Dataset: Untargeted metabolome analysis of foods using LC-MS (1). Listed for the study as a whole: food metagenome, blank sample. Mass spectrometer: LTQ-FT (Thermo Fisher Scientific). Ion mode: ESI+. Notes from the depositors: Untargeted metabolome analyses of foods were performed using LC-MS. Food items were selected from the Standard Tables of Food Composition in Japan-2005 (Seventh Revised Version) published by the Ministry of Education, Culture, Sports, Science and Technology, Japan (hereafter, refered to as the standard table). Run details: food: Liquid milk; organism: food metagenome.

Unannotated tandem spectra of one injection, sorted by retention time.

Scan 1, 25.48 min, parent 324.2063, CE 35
BEGIN PEAKS
268.1529 -- 1.000
END PEAKS

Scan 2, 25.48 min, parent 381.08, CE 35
BEGIN PEAKS
248.8451 -- 0.220
291.0759 -- 0.360
321.1663 -- 0.275
334.7482 -- 0.558
337.2906 -- 0.283
339.9319 -- 0.246
360.0405 -- 0.323
363.1543 -- 1.000
371.8715 -- 0.790
374.8312 -- 0.315
END PEAKS

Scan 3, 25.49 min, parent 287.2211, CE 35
BEGIN PEAKS
124.9225 -- 0.215
200.9285 -- 0.321
223.1095 -- 0.521
228.9016 -- 0.200
244.0541 -- 0.293
245.1271 -- 0.525
245.9509 -- 0.441
252.9926 -- 0.246
259.2945 -- 0.240
269.2263 -- 1.000
END PEAKS

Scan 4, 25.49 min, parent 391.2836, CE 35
BEGIN PEAKS
149.1269 -- 1.000
149.9559 -- 0.207
166.8728 -- 0.100
168.1920 -- 0.074
280.2029 -- 0.851
350.7896 -- 0.452
373.9667 -- 0.113
END PEAKS

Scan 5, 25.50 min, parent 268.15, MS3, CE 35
BEGIN PEAKS
212.1012 -- 1.000
252.1241 -- 0.053
END PEAKS

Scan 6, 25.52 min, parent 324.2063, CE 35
BEGIN PEAKS
268.2231 -- 1.000
END PEAKS

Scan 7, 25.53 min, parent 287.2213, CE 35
BEGIN PEAKS
199.0961 -- 0.226
201.0352 -- 0.345
205.9114 -- 0.433
211.0510 -- 0.382
213.1051 -- 0.385
226.9738 -- 0.276
229.0367 -- 0.593
243.9806 -- 0.419
269.1723 -- 1.000
270.1686 -- 0.548
END PEAKS

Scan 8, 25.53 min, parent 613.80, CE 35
BEGIN PEAKS
358.2849 -- 0.477
446.0898 -- 0.278
450.0770 -- 0.692
516.0341 -- 0.582
537.3495 -- 0.578
539.5718 -- 1.000
END PEAKS

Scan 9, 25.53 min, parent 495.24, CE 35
BEGIN PEAKS
282.1837 -- 0.230
375.1599 -- 0.351
379.0229 -- 0.224
441.8098 -- 0.218
452.2626 -- 0.251
455.1649 -- 0.231
459.8427 -- 1.000
477.2066 -- 0.817
477.8496 -- 0.214
486.3960 -- 0.984
END PEAKS

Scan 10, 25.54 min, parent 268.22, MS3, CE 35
BEGIN PEAKS
212.0367 -- 1.000
252.2139 -- 0.053
END PEAKS

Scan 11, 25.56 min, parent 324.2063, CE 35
BEGIN PEAKS
268.2536 -- 1.000
END PEAKS

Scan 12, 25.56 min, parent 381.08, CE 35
BEGIN PEAKS
149.1325 -- 0.104
291.1049 -- 0.225
301.0498 -- 0.286
322.2995 -- 0.356
340.1360 -- 1.000
348.0272 -- 0.611
352.7339 -- 0.195
357.7271 -- 0.124
363.3353 -- 0.588
371.8516 -- 0.288
END PEAKS

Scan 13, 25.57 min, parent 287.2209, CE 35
BEGIN PEAKS
110.0793 -- 0.412
182.8895 -- 0.356
183.9905 -- 0.284
186.8264 -- 0.196
223.1362 -- 0.394
227.2494 -- 0.351
245.9621 -- 1.000
264.1638 -- 0.646
269.2336 -- 0.203
270.0120 -- 0.292
END PEAKS

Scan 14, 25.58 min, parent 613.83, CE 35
BEGIN PEAKS
228.9119 -- 1.000
586.0566 -- 0.399
END PEAKS

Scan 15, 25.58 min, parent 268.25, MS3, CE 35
BEGIN PEAKS
212.0685 -- 1.000
252.0947 -- 0.057
END PEAKS

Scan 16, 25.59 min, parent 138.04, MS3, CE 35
BEGIN PEAKS
82.8184 -- 0.157
108.9972 -- 0.058
110.0183 -- 1.000
END PEAKS

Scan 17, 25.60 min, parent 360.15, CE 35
BEGIN PEAKS
262.2469 -- 0.637
265.9795 -- 0.093
307.0286 -- 0.061
308.1285 -- 0.052
325.0743 -- 0.089
329.0168 -- 0.049
332.0829 -- 0.072
334.7602 -- 0.147
342.1499 -- 0.113
342.9062 -- 1.000
END PEAKS

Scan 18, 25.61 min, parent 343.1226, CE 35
BEGIN PEAKS
163.0149 -- 0.080
228.1553 -- 0.041
253.0410 -- 0.051
281.0948 -- 0.124
289.8081 -- 0.063
301.9975 -- 0.096
325.0366 -- 1.000
326.1295 -- 0.115
334.8496 -- 0.069
337.2896 -- 0.056
END PEAKS

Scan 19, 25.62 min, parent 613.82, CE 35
BEGIN PEAKS
595.4175 -- 1.000
END PEAKS

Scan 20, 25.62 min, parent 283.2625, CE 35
BEGIN PEAKS
109.0667 -- 0.082
149.1487 -- 0.059
187.1366 -- 0.064
213.1984 -- 0.079
223.2052 -- 0.088
237.2525 -- 0.064
247.2368 -- 0.362
259.7077 -- 0.049
265.1544 -- 1.000
END PEAKS

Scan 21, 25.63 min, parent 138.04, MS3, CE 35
BEGIN PEAKS
110.0536 -- 1.000
END PEAKS

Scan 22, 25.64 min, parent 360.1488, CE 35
BEGIN PEAKS
244.0953 -- 0.117
262.1031 -- 0.254
316.9837 -- 0.047
325.0223 -- 0.054
342.2285 -- 0.671
343.1339 -- 1.000
344.9641 -- 0.144
END PEAKS

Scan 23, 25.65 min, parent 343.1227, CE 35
BEGIN PEAKS
162.9569 -- 0.191
186.1759 -- 0.070
246.1854 -- 0.100
271.1453 -- 0.058
280.2130 -- 0.074
302.0469 -- 0.072
307.1563 -- 0.106
324.3933 -- 0.412
325.0580 -- 1.000
331.0260 -- 0.182
END PEAKS

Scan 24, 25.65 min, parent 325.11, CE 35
BEGIN PEAKS
268.1768 -- 0.732
269.2390 -- 1.000
289.0291 -- 0.089
END PEAKS

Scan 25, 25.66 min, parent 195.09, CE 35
BEGIN PEAKS
88.9896 -- 0.049
133.0413 -- 0.075
138.0518 -- 1.000
153.9784 -- 0.052
177.0569 -- 0.098
END PEAKS

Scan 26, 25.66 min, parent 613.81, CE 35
BEGIN PEAKS
356.0605 -- 0.274
433.3240 -- 1.000
446.3969 -- 0.696
END PEAKS

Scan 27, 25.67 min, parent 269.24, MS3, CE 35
BEGIN PEAKS
184.9797 -- 0.064
212.0201 -- 0.205
213.1555 -- 1.000
END PEAKS

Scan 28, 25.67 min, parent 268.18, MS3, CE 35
BEGIN PEAKS
212.0354 -- 1.000
END PEAKS

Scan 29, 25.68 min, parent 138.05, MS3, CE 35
BEGIN PEAKS
95.4203 -- 0.234
109.9905 -- 1.000
END PEAKS

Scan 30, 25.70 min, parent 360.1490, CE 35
BEGIN PEAKS
212.1332 -- 0.178
262.2401 -- 1.000
270.3296 -- 0.073
315.1451 -- 0.109
324.1825 -- 0.092
324.9325 -- 0.059
327.6937 -- 0.045
328.8668 -- 0.099
341.3852 -- 0.066
342.9377 -- 0.549
END PEAKS

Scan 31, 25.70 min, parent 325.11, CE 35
BEGIN PEAKS
268.1709 -- 0.874
269.2360 -- 1.000
288.7747 -- 0.126
END PEAKS

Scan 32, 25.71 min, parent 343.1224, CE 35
BEGIN PEAKS
186.8158 -- 0.058
307.1567 -- 0.275
312.2926 -- 0.062
325.0630 -- 1.000
326.0860 -- 0.113
END PEAKS

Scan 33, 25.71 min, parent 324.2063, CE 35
BEGIN PEAKS
193.1972 -- 0.060
269.3048 -- 1.000
271.1456 -- 0.054
288.9005 -- 0.103
END PEAKS

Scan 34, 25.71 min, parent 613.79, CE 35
BEGIN PEAKS
223.2538 -- 0.299
421.9774 -- 0.199
467.0526 -- 0.566
516.1581 -- 0.226
547.3419 -- 1.000
596.0162 -- 0.349
END PEAKS

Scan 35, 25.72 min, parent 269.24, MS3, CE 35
BEGIN PEAKS
212.0879 -- 0.324
213.1468 -- 1.000
253.1636 -- 0.133
END PEAKS

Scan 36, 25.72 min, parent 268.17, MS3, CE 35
BEGIN PEAKS
212.1143 -- 1.000
213.2310 -- 0.051
252.3927 -- 0.135
END PEAKS

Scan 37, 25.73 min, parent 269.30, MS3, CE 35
BEGIN PEAKS
198.2365 -- 0.049
212.1624 -- 0.437
213.0955 -- 1.000
253.2369 -- 0.105
END PEAKS

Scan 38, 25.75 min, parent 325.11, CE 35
BEGIN PEAKS
268.2139 -- 0.749
269.2305 -- 1.000
288.8150 -- 0.133
END PEAKS

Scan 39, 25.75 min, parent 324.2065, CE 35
BEGIN PEAKS
213.0124 -- 0.042
268.1798 -- 0.189
269.1548 -- 1.000
288.8530 -- 0.067
END PEAKS

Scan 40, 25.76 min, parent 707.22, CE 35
BEGIN PEAKS
365.1918 -- 1.000
585.5318 -- 0.256
662.7687 -- 0.081
686.8229 -- 0.129
END PEAKS

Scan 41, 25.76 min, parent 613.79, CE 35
BEGIN PEAKS
283.5667 -- 1.000
532.8540 -- 0.167
575.9962 -- 0.220
END PEAKS

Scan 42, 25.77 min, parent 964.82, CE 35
BEGIN PEAKS
937.5200 -- 1.000
END PEAKS

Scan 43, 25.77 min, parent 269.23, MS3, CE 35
BEGIN PEAKS
212.1072 -- 0.321
213.1281 -- 1.000
253.1202 -- 0.061
END PEAKS

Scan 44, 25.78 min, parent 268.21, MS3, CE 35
BEGIN PEAKS
212.1623 -- 1.000
213.1410 -- 0.161
252.3096 -- 0.108
END PEAKS

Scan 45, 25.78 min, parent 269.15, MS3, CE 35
BEGIN PEAKS
212.3018 -- 0.332
213.1138 -- 1.000
253.1792 -- 0.109
END PEAKS

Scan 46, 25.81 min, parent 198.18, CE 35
BEGIN PEAKS
83.0017 -- 1.000
93.0018 -- 0.360
96.9762 -- 0.966
110.9543 -- 0.408
124.8387 -- 0.381
128.0244 -- 0.727
156.8625 -- 0.710
162.9845 -- 0.853
180.0029 -- 0.368
181.0794 -- 0.400
END PEAKS

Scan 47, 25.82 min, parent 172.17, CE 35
BEGIN PEAKS
88.0890 -- 0.058
130.8323 -- 1.000
END PEAKS

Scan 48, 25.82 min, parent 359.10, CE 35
BEGIN PEAKS
261.1034 -- 1.000
281.9465 -- 0.102
341.2244 -- 0.107
END PEAKS

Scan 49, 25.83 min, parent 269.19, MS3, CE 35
BEGIN PEAKS
212.1271 -- 0.251
213.0568 -- 1.000
END PEAKS

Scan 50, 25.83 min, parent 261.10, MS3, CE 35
BEGIN PEAKS
87.9902 -- 0.041
113.8989 -- 0.093
141.5481 -- 0.111
163.9223 -- 0.045
175.0570 -- 0.060
183.9506 -- 0.265
226.1106 -- 0.058
243.1918 -- 1.000
END PEAKS

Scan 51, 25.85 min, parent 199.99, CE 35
BEGIN PEAKS
158.8409 -- 1.000
END PEAKS

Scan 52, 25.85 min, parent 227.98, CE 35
BEGIN PEAKS
186.9302 -- 1.000
END PEAKS

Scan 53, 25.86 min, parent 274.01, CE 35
BEGIN PEAKS
153.8517 -- 0.582
166.1994 -- 0.309
215.1390 -- 0.284
227.8110 -- 0.279
232.9229 -- 1.000
255.2724 -- 0.131
256.2108 -- 0.616
265.2582 -- 0.604
END PEAKS

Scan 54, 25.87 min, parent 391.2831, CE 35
BEGIN PEAKS
148.9774 -- 1.000
150.0000 -- 0.239
166.9241 -- 0.825
262.2654 -- 0.317
279.1063 -- 0.789
279.9648 -- 0.503
348.8929 -- 0.109
375.1617 -- 0.267
END PEAKS

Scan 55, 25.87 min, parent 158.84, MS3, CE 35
BEGIN PEAKS
88.8438 -- 0.040
96.8419 -- 1.000
114.8423 -- 0.390
129.0940 -- 0.046
END PEAKS

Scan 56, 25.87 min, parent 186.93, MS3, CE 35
BEGIN PEAKS
114.7151 -- 0.314
124.9865 -- 0.046
128.8693 -- 0.094
142.8021 -- 0.191
145.9410 -- 1.000
163.9693 -- 0.073
END PEAKS

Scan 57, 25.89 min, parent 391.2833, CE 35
BEGIN PEAKS
149.0158 -- 1.000
149.9994 -- 0.398
167.1906 -- 0.163
167.8365 -- 0.128
260.9876 -- 0.130
279.0226 -- 0.119
280.0235 -- 0.151
283.9501 -- 0.136
346.3728 -- 0.172
363.9110 -- 0.312
END PEAKS

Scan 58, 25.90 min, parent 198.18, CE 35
BEGIN PEAKS
81.0371 -- 0.363
82.9352 -- 0.587
93.0197 -- 0.286
94.9447 -- 0.465
97.0118 -- 0.408
107.0149 -- 0.714
114.0282 -- 0.302
128.0857 -- 0.264
156.8338 -- 1.000
180.0551 -- 0.682
END PEAKS

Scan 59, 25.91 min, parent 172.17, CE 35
BEGIN PEAKS
130.9004 -- 1.000
154.1671 -- 0.066
END PEAKS

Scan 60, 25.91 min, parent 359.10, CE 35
BEGIN PEAKS
261.0749 -- 1.000
282.0494 -- 0.079
341.1822 -- 0.104
END PEAKS

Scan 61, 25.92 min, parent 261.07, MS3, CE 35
BEGIN PEAKS
158.9957 -- 0.087
174.9508 -- 0.135
184.0788 -- 0.295
243.1229 -- 1.000
END PEAKS

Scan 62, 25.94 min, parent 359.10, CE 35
BEGIN PEAKS
261.1378 -- 1.000
282.0756 -- 0.050
341.2491 -- 0.135
END PEAKS

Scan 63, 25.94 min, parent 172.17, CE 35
BEGIN PEAKS
88.9327 -- 0.396
112.0402 -- 0.959
115.9778 -- 0.216
127.8998 -- 0.132
149.0648 -- 0.224
154.8495 -- 1.000
END PEAKS

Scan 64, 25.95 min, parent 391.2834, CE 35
BEGIN PEAKS
146.9014 -- 0.057
149.0496 -- 1.000
150.0172 -- 0.123
261.9362 -- 0.057
278.7142 -- 0.067
280.1205 -- 0.288
303.8724 -- 0.071
END PEAKS

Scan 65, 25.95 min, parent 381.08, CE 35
BEGIN PEAKS
171.0349 -- 0.220
218.9257 -- 0.148
278.8062 -- 0.253
299.1935 -- 0.187
338.1734 -- 0.375
339.7779 -- 0.558
351.9919 -- 0.193
362.6855 -- 0.795
363.3616 -- 1.000
373.4074 -- 0.392
END PEAKS

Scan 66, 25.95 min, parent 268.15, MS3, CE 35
BEGIN PEAKS
212.0649 -- 1.000
252.0710 -- 0.046
END PEAKS

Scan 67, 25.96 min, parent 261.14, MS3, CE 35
BEGIN PEAKS
99.0830 -- 0.086
113.9486 -- 0.056
129.9881 -- 0.046
159.0527 -- 0.168
174.8472 -- 0.051
184.0068 -- 0.228
243.1665 -- 1.000
END PEAKS

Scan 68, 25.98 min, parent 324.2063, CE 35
BEGIN PEAKS
268.2196 -- 1.000
END PEAKS

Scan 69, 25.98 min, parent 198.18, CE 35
BEGIN PEAKS
70.9631 -- 0.228
82.9064 -- 0.625
93.0991 -- 0.398
97.0042 -- 0.566
107.0624 -- 0.259
110.9834 -- 0.348
114.0299 -- 0.435
120.9271 -- 0.238
156.8863 -- 0.846
180.1120 -- 1.000
END PEAKS

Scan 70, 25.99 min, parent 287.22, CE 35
BEGIN PEAKS
143.0307 -- 0.357
226.9483 -- 0.859
228.8766 -- 0.411
243.7676 -- 0.877
245.9666 -- 1.000
251.1588 -- 0.248
253.0138 -- 0.319
269.2760 -- 0.575
270.0576 -- 0.592
278.2480 -- 0.473
END PEAKS

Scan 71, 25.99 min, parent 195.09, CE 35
BEGIN PEAKS
89.0009 -- 0.067
132.9460 -- 0.103
137.9919 -- 1.000
153.9476 -- 0.094
177.1891 -- 0.141
END PEAKS

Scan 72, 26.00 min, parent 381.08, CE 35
BEGIN PEAKS
291.0046 -- 1.000
310.2522 -- 0.464
334.8751 -- 0.127
362.3386 -- 0.303
363.0367 -- 0.179
365.7371 -- 0.513
END PEAKS

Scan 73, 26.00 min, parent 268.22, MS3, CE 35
BEGIN PEAKS
212.1463 -- 1.000
252.1340 -- 0.083
END PEAKS

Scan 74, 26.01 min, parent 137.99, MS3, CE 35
BEGIN PEAKS
110.0430 -- 0.365
111.1600 -- 1.000
END PEAKS

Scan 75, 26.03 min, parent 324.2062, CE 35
BEGIN PEAKS
268.1664 -- 1.000
END PEAKS

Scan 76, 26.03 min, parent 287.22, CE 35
BEGIN PEAKS
111.0075 -- 0.392
197.1328 -- 0.370
205.8898 -- 0.486
212.2380 -- 0.203
213.1403 -- 0.187
222.9007 -- 1.000
226.9192 -- 0.459
253.3198 -- 0.319
270.2580 -- 0.172
278.0338 -- 0.452
END PEAKS

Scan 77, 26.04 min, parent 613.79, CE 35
BEGIN PEAKS
336.6551 -- 0.118
357.1744 -- 0.367
503.3368 -- 0.287
523.1727 -- 0.233
536.6486 -- 0.460
549.8586 -- 0.119
567.8942 -- 0.632
575.9634 -- 1.000
595.3288 -- 0.349
END PEAKS

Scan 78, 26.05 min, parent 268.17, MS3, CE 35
BEGIN PEAKS
212.0719 -- 1.000
END PEAKS

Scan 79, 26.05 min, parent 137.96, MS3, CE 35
BEGIN PEAKS
109.0671 -- 0.241
109.8822 -- 1.000
END PEAKS

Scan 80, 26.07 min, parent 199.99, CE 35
BEGIN PEAKS
158.9268 -- 1.000
END PEAKS

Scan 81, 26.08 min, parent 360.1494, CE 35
BEGIN PEAKS
262.2222 -- 1.000
315.0985 -- 0.271
318.7835 -- 0.167
322.2084 -- 0.116
328.8019 -- 0.207
340.8228 -- 0.164
341.9926 -- 0.346
343.1111 -- 0.512
350.8659 -- 0.052
351.8100 -- 0.128
END PEAKS

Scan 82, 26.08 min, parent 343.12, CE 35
BEGIN PEAKS
116.1205 -- 0.119
163.0148 -- 0.323
271.0751 -- 0.138
286.1990 -- 0.128
297.1768 -- 0.341
304.8728 -- 0.189
306.8608 -- 0.560
315.0394 -- 0.310
325.2320 -- 1.000
328.3406 -- 0.411
END PEAKS

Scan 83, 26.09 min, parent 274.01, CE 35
BEGIN PEAKS
181.9945 -- 0.114
197.2195 -- 0.195
199.2007 -- 0.128
215.0935 -- 0.143
217.9085 -- 0.102
226.8411 -- 0.165
228.0632 -- 0.456
233.0597 -- 1.000
243.2130 -- 0.238
246.3116 -- 0.155
END PEAKS

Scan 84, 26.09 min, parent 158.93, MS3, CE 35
BEGIN PEAKS
96.9104 -- 1.000
114.8790 -- 0.433
128.8557 -- 0.043
130.7081 -- 0.083
140.5236 -- 0.041
END PEAKS

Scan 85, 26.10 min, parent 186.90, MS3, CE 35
BEGIN PEAKS
145.9801 -- 1.000
END PEAKS

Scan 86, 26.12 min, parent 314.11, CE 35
BEGIN PEAKS
168.0206 -- 1.000
END PEAKS

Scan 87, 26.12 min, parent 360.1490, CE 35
BEGIN PEAKS
262.2152 -- 1.000
268.1880 -- 0.082
288.1284 -- 0.211
324.7900 -- 0.516
342.9093 -- 0.825
END PEAKS

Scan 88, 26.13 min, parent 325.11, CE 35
BEGIN PEAKS
268.0645 -- 0.592
269.1440 -- 1.000
288.8892 -- 0.058
END PEAKS

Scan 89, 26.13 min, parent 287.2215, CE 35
BEGIN PEAKS
155.0764 -- 0.623
224.8138 -- 0.255
227.1770 -- 0.938
228.8988 -- 0.666
237.7371 -- 0.334
240.9241 -- 0.269
245.9041 -- 0.526
253.1743 -- 0.661
269.0085 -- 0.782
270.0103 -- 1.000
END PEAKS

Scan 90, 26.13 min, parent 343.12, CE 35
BEGIN PEAKS
124.1678 -- 0.074
163.1210 -- 0.153
199.9077 -- 0.054
213.1385 -- 0.096
281.1919 -- 0.144
296.9149 -- 0.225
304.2860 -- 0.043
319.2490 -- 0.155
323.1258 -- 0.062
324.9051 -- 1.000
END PEAKS

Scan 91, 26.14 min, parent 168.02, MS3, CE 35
BEGIN PEAKS
140.0445 -- 1.000
END PEAKS

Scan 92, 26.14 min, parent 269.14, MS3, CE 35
BEGIN PEAKS
212.0918 -- 0.261
213.1428 -- 1.000
253.1709 -- 0.093
END PEAKS

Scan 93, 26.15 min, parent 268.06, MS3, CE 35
BEGIN PEAKS
212.1481 -- 1.000
225.2082 -- 0.057
252.2312 -- 0.050
END PEAKS

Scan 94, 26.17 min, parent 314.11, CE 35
BEGIN PEAKS
168.0015 -- 1.000
END PEAKS

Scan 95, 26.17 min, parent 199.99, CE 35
BEGIN PEAKS
158.9148 -- 1.000
END PEAKS

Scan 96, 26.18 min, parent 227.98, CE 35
BEGIN PEAKS
186.8522 -- 1.000
END PEAKS

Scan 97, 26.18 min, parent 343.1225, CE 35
BEGIN PEAKS
226.8936 -- 0.073
271.2761 -- 0.141
297.0300 -- 0.571
314.8310 -- 0.178
324.9700 -- 1.000
325.6631 -- 0.045
END PEAKS

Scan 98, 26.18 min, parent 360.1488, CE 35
BEGIN PEAKS
301.0205 -- 0.114
319.0010 -- 0.206
341.9775 -- 0.066
342.8732 -- 1.000
353.0854 -- 0.411
END PEAKS

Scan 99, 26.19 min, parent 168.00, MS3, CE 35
BEGIN PEAKS
140.0336 -- 1.000
END PEAKS

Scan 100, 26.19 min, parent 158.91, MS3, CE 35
BEGIN PEAKS
96.9093 -- 1.000
114.8731 -- 0.173
END PEAKS

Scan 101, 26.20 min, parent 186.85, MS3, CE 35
BEGIN PEAKS
114.7847 -- 0.230
124.9172 -- 0.574
141.9422 -- 0.131
142.8140 -- 1.000
145.8892 -- 0.724
END PEAKS

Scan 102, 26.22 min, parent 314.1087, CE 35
BEGIN PEAKS
168.0608 -- 1.000
END PEAKS

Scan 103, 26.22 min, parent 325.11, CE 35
BEGIN PEAKS
268.1680 -- 1.000
269.2102 -- 0.897
288.7352 -- 0.055
END PEAKS

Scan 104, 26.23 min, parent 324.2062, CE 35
BEGIN PEAKS
268.1291 -- 0.249
269.1710 -- 1.000
288.9037 -- 0.058
END PEAKS

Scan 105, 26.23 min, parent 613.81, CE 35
BEGIN PEAKS
361.8922 -- 1.000
END PEAKS

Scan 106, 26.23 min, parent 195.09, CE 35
BEGIN PEAKS
133.1543 -- 0.058
137.9690 -- 1.000
151.1207 -- 0.088
154.0154 -- 0.077
177.2183 -- 0.054
END PEAKS

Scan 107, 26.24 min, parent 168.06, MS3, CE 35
BEGIN PEAKS
140.0801 -- 1.000
151.0661 -- 0.067
END PEAKS

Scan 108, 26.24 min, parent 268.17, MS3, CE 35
BEGIN PEAKS
212.1486 -- 1.000
252.1860 -- 0.066
END PEAKS

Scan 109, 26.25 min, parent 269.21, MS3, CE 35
BEGIN PEAKS
150.0169 -- 0.043
212.2354 -- 0.349
213.1081 -- 1.000
253.1981 -- 0.062
END PEAKS

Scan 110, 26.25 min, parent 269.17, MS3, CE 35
BEGIN PEAKS
212.1456 -- 0.316
213.0523 -- 1.000
253.2326 -- 0.097
END PEAKS

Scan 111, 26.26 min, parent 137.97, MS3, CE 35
BEGIN PEAKS
82.9026 -- 0.426
97.0954 -- 0.139
108.9819 -- 0.158
109.9935 -- 1.000
110.8572 -- 0.101
END PEAKS

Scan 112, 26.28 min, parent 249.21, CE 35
BEGIN PEAKS
114.8618 -- 0.180
117.0365 -- 0.067
172.8521 -- 1.000
175.1646 -- 0.074
193.0917 -- 0.091
231.1783 -- 0.186
END PEAKS

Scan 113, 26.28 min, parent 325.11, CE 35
BEGIN PEAKS
268.1552 -- 0.662
269.1712 -- 1.000
288.9936 -- 0.075
END PEAKS

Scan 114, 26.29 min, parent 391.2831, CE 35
BEGIN PEAKS
148.8453 -- 1.000
149.8879 -- 0.504
167.1674 -- 0.361
168.0196 -- 0.156
260.9107 -- 0.344
349.0685 -- 0.863
365.3111 -- 0.208
END PEAKS

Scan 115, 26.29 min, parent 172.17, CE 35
BEGIN PEAKS
60.0262 -- 0.801
70.9010 -- 0.302
96.0850 -- 0.337
113.0262 -- 0.432
126.0872 -- 0.632
153.8186 -- 1.000
154.9590 -- 0.665
END PEAKS

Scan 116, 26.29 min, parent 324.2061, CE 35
BEGIN PEAKS
268.1949 -- 0.213
269.1674 -- 1.000
288.9225 -- 0.063
END PEAKS

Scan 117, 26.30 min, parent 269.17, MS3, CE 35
BEGIN PEAKS
212.1523 -- 0.335
213.0870 -- 1.000
253.2524 -- 0.073
END PEAKS

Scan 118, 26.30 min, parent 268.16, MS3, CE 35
BEGIN PEAKS
212.0806 -- 1.000
END PEAKS
